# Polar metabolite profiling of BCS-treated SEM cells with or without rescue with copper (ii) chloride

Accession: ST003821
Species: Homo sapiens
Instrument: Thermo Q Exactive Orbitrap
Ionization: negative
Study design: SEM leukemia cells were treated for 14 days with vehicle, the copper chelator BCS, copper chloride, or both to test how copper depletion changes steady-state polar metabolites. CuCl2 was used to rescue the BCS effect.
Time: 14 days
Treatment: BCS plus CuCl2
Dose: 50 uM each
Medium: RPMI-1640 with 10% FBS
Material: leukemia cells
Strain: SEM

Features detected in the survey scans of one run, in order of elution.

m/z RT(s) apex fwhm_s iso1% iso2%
263.022 710 3.8e5 11 - -
376.895 710 3.3e5 8 23 8
307.011 710 2.8e5 9 12 -
282.957 710 2.3e5 8 - -
148.955 711 2.0e6 11 - -
290.947 711 1.3e6 11 12 9
132.995 711 6.8e5 11 - -
128.968 711 5.6e5 12 13 12
204.980 711 4.8e5 9 - -
324.899 711 2.2e5 8 - -
306.926 711 1.6e5 10 - -
234.903 711 1.6e5 8 - -
131.999 711 1.5e5 11 - -
300.076 711 1.4e5 14 - -
114.984 711 1.3e5 12 - -
216.939 711 1.2e5 12 - -
222.944 711 1.2e5 6 - -
262.025 711 1.1e5 9 - -
149.954 711 1.0e5 11 - -
128.981 711 1.0e5 14 - -
199.098 711 9.7e4 55 - -
139.023 711 9.4e4 123 - -
191.965 711 9.4e4 9 - -
349.904 712 1.6e5 11 - -
270.939 712 1.6e6 18 - -
200.965 712 1.5e6 17 7 -
110.970 712 7.9e5 17 - -
88.985 712 3.2e5 8 - -
138.988 712 2.9e5 12 - -
88.966 712 2.9e5 11 - -
221.939 712 2.7e5 9 - -
200.953 712 2.0e5 11 - -
314.946 712 1.6e5 12 19 -
203.983 712 1.2e5 8 - -
120.977 712 1.1e5 15 - -
144.946 712 9.7e4 9 - -
322.950 712 9.6e4 12 - -
673.077 714 2.0e5 11 24 51
143.108 714 1.0e6 168 - -
269.943 714 4.2e5 17 - -
